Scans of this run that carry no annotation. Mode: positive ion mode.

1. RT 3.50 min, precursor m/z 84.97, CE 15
[
76.92(40.6)
76.94(99.5)
83.13(97.3)
84.58(100.0)
]

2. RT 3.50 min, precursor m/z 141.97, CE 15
[
66.63(37.3)
90.94(100.0)
102.02(97.0)
105.47(25.4)
139.03(47.8)
140.06(29.9)
]

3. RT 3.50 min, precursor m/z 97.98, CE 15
[
96.44(100.0)
]

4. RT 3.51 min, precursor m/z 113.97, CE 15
[
50.90(100.0)
50.92(64.3)
59.76(71.4)
]

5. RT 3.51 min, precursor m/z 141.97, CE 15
[
102.02(100.0)
102.21(61.4)
103.02(56.8)
]

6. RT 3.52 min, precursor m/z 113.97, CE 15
[
60.50(62.7)
61.10(44.6)
77.00(70.9)
78.04(65.4)
85.99(37.2)
94.26(79.1)
95.30(100.0)
97.10(38.2)
109.06(40.9)
111.28(45.5)
]

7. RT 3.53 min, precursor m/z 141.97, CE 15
[
69.05(100.0)
75.03(47.2)
100.73(90.8)
102.02(28.3)
104.02(17.7)
108.53(62.5)
127.06(17.7)
]

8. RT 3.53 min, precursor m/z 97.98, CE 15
[
58.71(52.9)
60.04(22.9)
87.39(100.0)
]

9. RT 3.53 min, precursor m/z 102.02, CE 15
[
64.62(17.3)
65.97(31.7)
77.06(31.7)
95.11(100.0)
]

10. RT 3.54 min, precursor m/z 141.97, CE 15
[
102.02(62.8)
104.02(65.9)
127.06(100.0)
128.06(72.7)
142.08(48.8)
]

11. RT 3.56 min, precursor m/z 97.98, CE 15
[
50.46(66.1)
52.34(100.0)
63.95(26.0)
70.36(54.3)
78.88(40.0)
80.57(43.3)
83.32(54.3)
87.12(48.8)
88.23(75.6)
88.24(79.5)
]

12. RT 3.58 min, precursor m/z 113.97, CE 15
[
105.16(100.0)
]

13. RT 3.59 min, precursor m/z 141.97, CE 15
[
103.96(46.5)
104.01(57.2)
104.02(35.5)
129.08(100.0)
]

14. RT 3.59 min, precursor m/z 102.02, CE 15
[
102.14(100.0)
]

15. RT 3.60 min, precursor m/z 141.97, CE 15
[
102.02(100.0)
]

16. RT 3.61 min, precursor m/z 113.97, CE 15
[
57.66(55.1)
60.34(100.0)
71.97(81.7)
73.23(67.9)
73.38(62.4)
78.86(83.5)
85.26(86.2)
87.80(53.2)
97.57(85.4)
98.04(93.6)
]

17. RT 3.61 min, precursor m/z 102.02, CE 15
[
53.42(72.7)
84.44(100.0)
]

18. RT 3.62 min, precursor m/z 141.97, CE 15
[
102.02(29.2)
104.01(58.3)
122.03(100.0)
]

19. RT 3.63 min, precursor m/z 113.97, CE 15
[
72.94(100.0)
]

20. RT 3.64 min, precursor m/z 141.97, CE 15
[
60.99(70.7)
102.02(100.0)
117.08(62.1)
122.03(60.4)
]

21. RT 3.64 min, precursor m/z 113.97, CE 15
[
50.25(39.1)
72.98(20.1)
74.99(22.4)
84.86(19.0)
88.91(21.2)
93.46(18.4)
94.43(59.8)
99.02(100.0)
104.50(32.4)
107.86(53.6)
]

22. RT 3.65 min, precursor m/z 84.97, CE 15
[
83.98(100.0)
]

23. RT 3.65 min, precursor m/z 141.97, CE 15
[
92.06(88.6)
104.91(45.5)
104.99(100.0)
105.19(84.1)
113.97(34.1)
]

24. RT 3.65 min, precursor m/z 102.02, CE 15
[
57.41(100.0)
83.84(32.4)
]

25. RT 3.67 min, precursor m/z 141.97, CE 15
[
97.95(40.6)
102.02(70.3)
104.06(89.2)
127.06(100.0)
]

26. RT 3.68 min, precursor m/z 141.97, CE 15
[
59.59(51.7)
68.87(100.0)
81.84(64.6)
86.07(61.3)
100.38(74.2)
102.02(57.9)
107.60(67.8)
126.14(73.1)
130.88(48.4)
134.65(49.5)
]

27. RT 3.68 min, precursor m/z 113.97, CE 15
[
89.04(100.0)
]

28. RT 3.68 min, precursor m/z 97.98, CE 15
[
91.55(100.0)
91.57(87.5)
]

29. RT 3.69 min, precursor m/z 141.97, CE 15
[
62.99(100.0)
100.96(92.9)
102.02(31.4)
102.94(35.7)
118.54(67.1)
]

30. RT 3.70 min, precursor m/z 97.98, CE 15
[
71.06(100.0)
]

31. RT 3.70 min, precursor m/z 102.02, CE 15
[
99.47(100.0)
]

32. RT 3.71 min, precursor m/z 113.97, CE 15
[
55.08(50.0)
65.24(51.1)
67.01(63.7)
72.94(60.3)
74.00(47.7)
75.14(86.3)
85.00(93.2)
88.36(94.3)
93.35(47.6)
105.51(100.0)
]

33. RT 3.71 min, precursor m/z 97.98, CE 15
[
77.05(100.0)
]

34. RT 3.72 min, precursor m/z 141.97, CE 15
[
61.09(78.9)
62.99(50.7)
100.23(100.0)
104.02(43.6)
]

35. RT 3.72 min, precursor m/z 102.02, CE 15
[
70.98(68.7)
82.05(100.0)
]

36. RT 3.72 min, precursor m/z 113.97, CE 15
[
77.01(100.0)
]

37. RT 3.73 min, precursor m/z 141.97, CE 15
[
102.02(26.5)
104.02(100.0)
]

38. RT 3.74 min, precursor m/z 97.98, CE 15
[
53.13(76.0)
54.67(100.0)
58.26(65.3)
60.54(48.0)
67.63(66.6)
78.43(57.3)
81.44(53.3)
82.56(84.0)
92.98(86.6)
94.21(95.9)
]

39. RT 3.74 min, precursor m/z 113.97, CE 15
[
60.92(84.8)
93.23(56.5)
96.92(100.0)
]

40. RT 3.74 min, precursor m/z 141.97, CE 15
[
99.17(75.3)
102.02(27.0)
134.63(24.7)
142.00(100.0)
]

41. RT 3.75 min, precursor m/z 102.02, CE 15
[
71.42(92.5)
73.07(100.0)
80.92(87.9)
]

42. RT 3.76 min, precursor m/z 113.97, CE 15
[
72.94(100.0)
]

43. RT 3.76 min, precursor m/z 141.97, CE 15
[
102.02(100.0)
103.96(19.4)
104.02(46.6)
]

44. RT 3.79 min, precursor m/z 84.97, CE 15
[
79.72(100.0)
]

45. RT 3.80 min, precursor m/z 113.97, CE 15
[
59.43(43.5)
59.94(51.6)
63.04(48.4)
70.80(64.5)
73.73(66.1)
75.08(88.7)
76.87(45.1)
90.03(100.0)
106.77(72.5)
109.87(51.6)
]

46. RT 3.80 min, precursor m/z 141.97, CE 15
[
55.59(27.4)
78.83(58.8)
102.02(100.0)
116.06(37.3)
]

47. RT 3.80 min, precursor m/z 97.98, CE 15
[
96.42(100.0)
]

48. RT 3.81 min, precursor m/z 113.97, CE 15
[
94.86(100.0)
113.96(64.0)
]

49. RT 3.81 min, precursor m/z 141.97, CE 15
[
60.99(23.1)
104.01(100.0)
106.28(19.7)
109.82(28.6)
]

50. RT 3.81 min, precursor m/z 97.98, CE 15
[
81.51(100.0)
]

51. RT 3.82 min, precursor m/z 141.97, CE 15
[
50.36(37.6)
56.53(34.5)
61.59(31.5)
90.61(28.4)
92.11(48.1)
100.10(38.3)
111.99(37.0)
112.06(27.8)
118.70(34.0)
133.17(100.0)
]

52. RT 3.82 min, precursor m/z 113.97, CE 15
[
83.80(100.0)
85.45(36.8)
]

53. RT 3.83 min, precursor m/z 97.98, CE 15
[
93.44(100.0)
]

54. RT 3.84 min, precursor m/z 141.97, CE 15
[
84.97(100.0)
110.58(83.3)
]

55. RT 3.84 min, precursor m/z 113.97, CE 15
[
79.06(100.0)
]

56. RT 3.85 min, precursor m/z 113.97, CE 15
[
56.99(35.5)
67.83(75.8)
71.16(99.9)
76.33(82.2)
79.70(35.5)
91.40(100.0)
91.97(35.5)
92.36(43.5)
105.32(36.9)
106.89(93.5)
]

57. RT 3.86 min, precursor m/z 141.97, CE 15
[
102.02(31.3)
104.34(13.7)
106.30(11.5)
116.07(20.6)
131.54(100.0)
]

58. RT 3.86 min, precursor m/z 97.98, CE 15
[
80.81(100.0)
]

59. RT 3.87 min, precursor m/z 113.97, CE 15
[
73.46(100.0)
74.16(48.7)
77.01(43.6)
]

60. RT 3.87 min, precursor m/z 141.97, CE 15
[
60.99(90.9)
121.02(59.5)
122.03(100.0)
125.98(81.1)
]

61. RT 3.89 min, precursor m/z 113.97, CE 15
[
51.40(51.4)
64.10(51.6)
71.98(57.0)
74.44(59.1)
74.84(100.0)
78.51(54.8)
81.22(61.3)
89.84(75.2)
91.83(48.4)
105.79(30.0)
]

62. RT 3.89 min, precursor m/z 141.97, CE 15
[
73.49(100.0)
77.01(39.5)
104.27(39.5)
106.86(60.5)
126.51(39.5)
]

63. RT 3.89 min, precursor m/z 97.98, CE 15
[
50.79(48.8)
62.57(25.6)
75.38(100.0)
]

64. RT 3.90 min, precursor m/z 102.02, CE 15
[
82.87(100.0)
]

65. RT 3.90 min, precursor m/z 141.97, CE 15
[
50.69(91.6)
60.42(100.0)
60.99(28.8)
62.99(44.1)
80.95(32.2)
102.02(64.5)
104.02(79.7)
]

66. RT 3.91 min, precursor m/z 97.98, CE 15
[
74.68(27.0)
92.76(100.0)
]

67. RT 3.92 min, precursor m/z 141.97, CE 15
[
54.98(46.1)
63.95(39.5)
72.11(100.0)
72.14(35.9)
83.59(35.3)
94.25(53.3)
97.83(48.5)
98.59(37.7)
100.97(51.5)
107.90(38.9)
]

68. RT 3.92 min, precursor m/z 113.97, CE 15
[
69.58(100.0)
]

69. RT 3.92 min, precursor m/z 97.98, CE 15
[
61.21(62.5)
89.95(100.0)
]

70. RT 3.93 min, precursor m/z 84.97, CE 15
[
56.44(100.0)
]

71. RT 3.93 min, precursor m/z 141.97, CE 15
[
63.92(100.0)
101.96(55.6)
104.39(56.8)
]

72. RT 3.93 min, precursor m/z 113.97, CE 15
[
81.58(29.8)
97.07(100.0)
]

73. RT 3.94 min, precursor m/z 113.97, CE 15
[
56.25(46.7)
64.79(71.1)
70.10(36.7)
70.38(100.0)
73.67(38.9)
77.38(35.3)
94.21(45.6)
100.69(43.3)
104.55(51.1)
107.83(36.7)
]

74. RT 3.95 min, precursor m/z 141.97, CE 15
[
71.59(21.6)
74.69(17.5)
75.79(21.6)
102.02(90.9)
111.53(92.7)
114.97(66.0)
118.98(42.3)
134.04(63.9)
136.41(100.0)
137.59(21.6)
]

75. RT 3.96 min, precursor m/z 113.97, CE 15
[
113.97(100.0)
]

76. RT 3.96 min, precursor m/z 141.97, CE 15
[
60.99(7.0)
103.49(100.0)
104.02(41.5)
]

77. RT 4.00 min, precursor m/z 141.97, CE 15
[
62.83(15.7)
73.93(20.7)
79.82(32.4)
101.10(28.8)
101.68(19.7)
110.37(20.1)
115.96(25.1)
119.21(36.1)
121.03(23.8)
127.50(100.0)
]

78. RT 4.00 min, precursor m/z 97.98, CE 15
[
62.21(100.0)
90.86(32.9)
]

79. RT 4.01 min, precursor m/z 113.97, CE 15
[
54.83(100.0)
91.25(100.0)
]

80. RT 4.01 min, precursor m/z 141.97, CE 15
[
98.97(100.0)
102.02(59.3)
104.02(41.9)
]

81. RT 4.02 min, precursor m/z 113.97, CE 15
[
61.03(100.0)
]

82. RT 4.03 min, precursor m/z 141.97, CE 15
[
50.48(34.5)
54.27(28.9)
57.28(25.8)
64.43(29.4)
82.62(40.1)
86.04(100.0)
91.34(29.9)
111.85(25.8)
117.39(22.7)
141.72(32.5)
]

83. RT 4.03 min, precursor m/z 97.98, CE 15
[
50.85(50.8)
67.20(100.0)
]

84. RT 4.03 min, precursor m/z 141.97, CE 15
[
60.99(93.3)
102.02(100.0)
138.13(48.3)
]

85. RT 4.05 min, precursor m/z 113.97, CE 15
[
51.85(52.1)
62.01(100.0)
63.22(74.7)
70.14(52.1)
74.88(77.4)
83.33(80.3)
83.79(38.0)
102.01(77.4)
102.85(50.7)
105.96(78.9)
]

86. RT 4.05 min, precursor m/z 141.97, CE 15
[
81.00(100.0)
104.02(90.6)
]

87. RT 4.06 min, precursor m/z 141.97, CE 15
[
89.08(100.0)
98.13(76.1)
118.85(58.7)
]

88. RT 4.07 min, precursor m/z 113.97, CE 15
[
60.79(56.8)
64.99(87.6)
72.94(92.6)
73.34(86.4)
75.31(100.0)
76.32(85.2)
79.35(75.3)
89.92(85.2)
92.88(58.0)
97.99(59.3)
]

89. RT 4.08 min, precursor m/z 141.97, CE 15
[
102.02(100.0)
104.01(21.9)
]

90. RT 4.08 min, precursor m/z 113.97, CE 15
[
57.04(100.0)
]

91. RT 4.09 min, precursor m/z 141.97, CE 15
[
56.95(72.4)
58.69(89.6)
104.02(100.0)
]

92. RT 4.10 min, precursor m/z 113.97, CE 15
[
55.26(51.6)
57.57(33.3)
65.89(47.3)
67.98(47.3)
75.30(55.9)
86.14(73.1)
88.83(29.1)
91.27(29.1)
92.44(79.6)
93.19(100.0)
]

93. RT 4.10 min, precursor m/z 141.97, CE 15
[
56.12(30.4)
60.54(27.5)
62.65(100.0)
72.94(69.6)
76.65(81.1)
104.02(76.8)
104.89(34.8)
109.87(88.3)
113.97(46.3)
131.41(33.1)
]

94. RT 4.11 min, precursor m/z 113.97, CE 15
[
80.16(100.0)
107.91(54.2)
]

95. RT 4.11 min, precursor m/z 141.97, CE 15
[
60.99(62.3)
78.99(34.8)
102.02(100.0)
119.04(56.5)
127.07(26.1)
]

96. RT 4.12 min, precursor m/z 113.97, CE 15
[
54.60(67.1)
67.23(49.4)
67.91(96.2)
72.77(57.0)
73.10(95.0)
80.73(44.8)
81.83(93.7)
89.44(100.0)
90.28(29.1)
109.86(58.3)
]

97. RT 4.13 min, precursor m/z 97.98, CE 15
[
61.32(100.0)
83.21(25.4)
]

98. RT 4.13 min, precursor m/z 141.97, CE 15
[
56.97(33.3)
62.26(46.3)
67.15(100.0)
]

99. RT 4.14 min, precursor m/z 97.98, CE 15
[
58.15(100.0)
58.20(29.8)
]

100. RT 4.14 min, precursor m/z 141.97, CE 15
[
62.99(37.7)
78.62(75.3)
97.98(53.0)
102.02(20.8)
104.02(100.0)
128.07(46.8)
]

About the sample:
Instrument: Waters SYNAPT G2-S
